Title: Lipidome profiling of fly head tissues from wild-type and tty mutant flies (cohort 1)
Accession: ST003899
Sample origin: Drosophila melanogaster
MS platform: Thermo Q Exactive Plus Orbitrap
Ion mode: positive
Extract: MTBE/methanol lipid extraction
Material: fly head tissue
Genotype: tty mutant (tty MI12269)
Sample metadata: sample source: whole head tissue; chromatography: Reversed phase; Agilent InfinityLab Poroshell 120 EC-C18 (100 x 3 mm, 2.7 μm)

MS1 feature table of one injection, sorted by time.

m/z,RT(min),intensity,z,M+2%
392.264,8.46,5.3e5,1,-
474.281,8.46,5.1e5,1,-
528.251,8.46,3.4e5,1,-
556.282,8.46,1.9e5,-,-
436.317,8.46,5.2e4,-,-
464.349,8.46,2.8e5,-,-
400.181,8.46,2.3e5,-,-
343.169,8.46,1.1e5,-,-
760.462,8.46,1.1e5,1,-
325.158,8.46,1.0e5,1,-
421.232,8.46,8.7e4,-,-
726.354,8.46,7.2e4,-,-
490.374,8.46,6.7e4,-,-
361.439,8.46,5.9e4,-,-
341.094,8.46,5.9e4,-,-
376.251,8.46,5.6e4,-,-
487.358,8.47,2.9e5,-,-
619.285,8.47,2.3e5,-,-
385.210,8.47,2.0e5,-,-
364.229,8.47,2.0e5,-,-
309.283,8.47,2.0e5,-,-
313.143,8.47,1.4e5,-,-
401.256,8.47,1.0e5,-,-
405.186,8.47,7.7e4,-,-
372.330,8.47,5.1e4,-,-
579.293,8.48,3.8e5,1,10
414.285,8.48,1.9e5,1,22
472.340,8.48,1.2e5,-,-
366.284,8.48,8.2e4,-,-
311.221,8.48,7.7e4,-,-
421.298,8.49,9.4e4,-,-
759.392,8.49,8.9e4,1,-
355.131,8.49,8.3e4,-,-
471.271,8.49,6.7e4,-,-
480.308,8.49,5.2e4,-,-
305.159,8.50,1.8e5,-,-
460.326,8.50,6.9e4,-,-
459.190,8.50,6.7e4,-,-
578.309,8.50,5.2e4,-,-
339.157,8.51,5.4e5,-,-
396.332,8.51,3.1e5,1,-
523.286,8.51,2.0e5,1,-
419.275,8.51,1.6e5,-,-
393.294,8.51,1.3e5,-,-
393.161,8.51,1.2e5,-,-
614.330,8.51,1.0e5,1,-
644.494,8.51,1.0e5,-,-
381.256,8.51,9.0e4,-,-
463.266,8.51,8.5e4,-,-
522.249,8.51,6.6e4,1,-
629.423,8.51,6.5e4,-,-
346.221,8.51,5.2e4,-,-
502.377,8.51,5.1e4,-,-
401.176,8.52,1.2e5,-,-
716.436,8.52,9.1e4,-,-
420.295,8.53,3.6e5,-,-
738.463,8.53,3.0e5,1,-
380.254,8.53,5.6e5,-,-
392.291,8.53,4.7e5,-,-
324.217,8.53,1.1e5,-,-
544.264,8.53,1.0e5,-,-
465.207,8.53,8.5e4,-,-
656.329,8.53,7.7e4,-,-
640.460,8.53,7.7e4,-,-
370.258,8.54,1.2e5,1,-
405.249,8.54,6.5e4,-,-
628.388,8.54,6.2e4,1,-
330.336,8.55,1.7e5,-,-
340.161,8.55,1.1e5,-,-
623.433,8.55,5.1e4,-,-
374.290,8.55,5.0e4,-,-
301.141,8.56,2.5e5,1,-
650.370,8.56,1.6e5,-,-
645.415,8.56,6.4e4,-,-
371.101,8.56,6.1e4,-,-
366.263,8.57,1.4e5,-,-
633.344,8.57,9.3e4,1,-
661.355,8.57,6.8e4,-,-
361.003,8.57,6.8e4,-,-
371.327,8.58,1.4e5,-,-
665.349,8.58,9.2e4,-,-
357.275,8.58,7.2e4,-,-
313.237,8.58,5.7e4,-,-
335.279,8.59,3.0e5,-,-
600.468,8.59,2.5e5,1,-
655.326,8.59,1.8e5,-,-
490.290,8.59,1.2e5,1,-
332.316,8.59,1.0e5,-,-
317.176,8.59,9.5e4,-,-
380.279,8.59,8.7e4,-,-
515.424,8.59,8.6e4,1,-
498.438,8.59,8.2e4,-,-
510.291,8.59,5.4e4,-,-
672.410,8.59,5.2e4,-,-
352.306,8.59,4.9e5,1,-
386.326,8.59,4.5e5,1,-
483.419,8.59,4.3e5,1,-
440.337,8.59,1.1e5,-,-
656.311,8.59,7.3e4,-,-
470.407,8.59,6.4e4,-,-
330.264,8.60,7.5e4,-,-
687.330,8.60,7.5e4,-,-
438.261,8.60,6.7e4,-,-
531.269,8.60,5.6e4,-,-
557.445,8.61,1.4e5,-,-
326.232,8.61,7.8e4,-,-
321.185,8.61,5.6e4,-,-
449.287,8.61,5.5e4,-,-
422.384,8.61,5.2e4,-,-
349.181,8.62,3.4e5,1,-
497.434,8.62,3.1e5,-,-
469.403,8.62,2.4e5,-,-
445.335,8.62,2.1e5,1,-
509.287,8.62,1.9e5,-,-
389.111,8.62,1.6e5,-,-
336.282,8.62,5.9e4,-,-
470.315,8.63,6.6e4,-,-
556.442,8.65,4.1e5,-,-
371.163,8.65,1.2e5,-,-
491.277,8.65,9.0e4,1,-
335.258,8.65,6.1e4,-,-
345.185,8.66,1.6e5,-,-
392.258,8.68,5.6e4,-,-
313.158,8.69,2.7e5,1,-
518.324,8.70,3.7e5,-,-
311.179,8.70,2.2e5,1,-
400.305,8.71,3.4e5,1,-
448.243,8.71,2.3e5,1,-
336.274,8.71,1.1e5,-,-
354.154,8.71,6.0e4,-,-
574.307,8.71,5.7e4,-,-
331.169,8.72,5.6e5,1,-
555.293,8.72,2.8e5,-,-
346.216,8.72,3.2e5,1,-
369.182,8.72,2.8e5,1,-
519.327,8.72,1.1e5,-,-
341.352,8.72,1.0e5,-,-
470.384,8.72,6.1e4,-,-
329.153,8.72,5.1e4,-,-
512.416,8.73,4.1e5,1,8
353.151,8.73,2.3e5,-,-
364.226,8.73,2.1e5,1,-
327.337,8.73,1.6e5,-,-
442.353,8.73,1.0e5,1,-
366.300,8.73,8.1e4,-,-
383.279,8.73,7.0e4,-,-
346.188,8.73,5.4e4,-,-
371.211,8.74,1.1e5,-,-
305.268,8.74,9.9e4,-,-
376.227,8.74,7.5e4,-,-
402.267,8.74,7.3e4,-,-
573.303,8.75,1.9e5,-,-
402.358,8.75,1.4e5,1,-
634.452,8.76,5.4e4,-,-
311.258,8.77,2.4e5,1,-
356.352,8.77,7.4e4,-,-
446.324,8.78,1.4e5,-,-
556.296,8.78,7.5e4,-,-
426.348,8.78,4.0e5,-,-
498.259,8.78,2.2e5,1,-
670.326,8.78,1.8e5,1,-
339.289,8.78,1.6e5,1,-
595.285,8.78,7.1e4,1,-
394.329,8.78,6.6e4,1,-
361.184,8.78,5.4e4,-,-
321.240,8.79,4.4e5,-,-
468.389,8.79,3.7e5,1,-
383.290,8.79,9.3e4,-,-
418.295,8.79,6.4e4,-,-
361.365,8.79,6.2e4,-,-
650.243,8.79,6.0e4,1,-
498.282,8.80,1.4e5,1,-
356.246,8.81,3.1e5,1,-
372.347,8.81,2.4e5,1,-
412.342,8.82,4.1e5,1,-
650.137,8.82,2.5e5,1,30
356.279,8.82,2.3e5,-,-
341.153,8.82,1.6e5,1,-
383.184,8.82,6.8e4,-,-
360.362,8.83,2.0e5,-,-
507.269,8.83,1.2e5,-,-
322.243,8.83,8.5e4,-,-
590.426,8.83,7.3e4,-,-
633.216,8.83,7.1e4,1,-
498.400,8.83,5.3e4,-,-
307.226,8.83,5.1e4,-,-
708.456,8.85,7.8e4,-,-
454.373,8.85,5.4e4,-,-
467.277,8.86,2.9e5,1,-
688.520,8.86,6.7e4,-,-
337.214,8.86,6.0e4,-,-
339.195,8.86,5.1e4,-,-
485.287,8.87,4.5e5,-,-
375.238,8.87,6.3e4,-,-
584.473,8.88,7.3e4,1,-
424.362,8.89,2.2e5,1,-
517.309,8.89,1.8e5,1,-
418.306,8.89,1.6e5,-,-
620.404,8.89,1.3e5,1,-
664.430,8.89,9.3e4,-,-
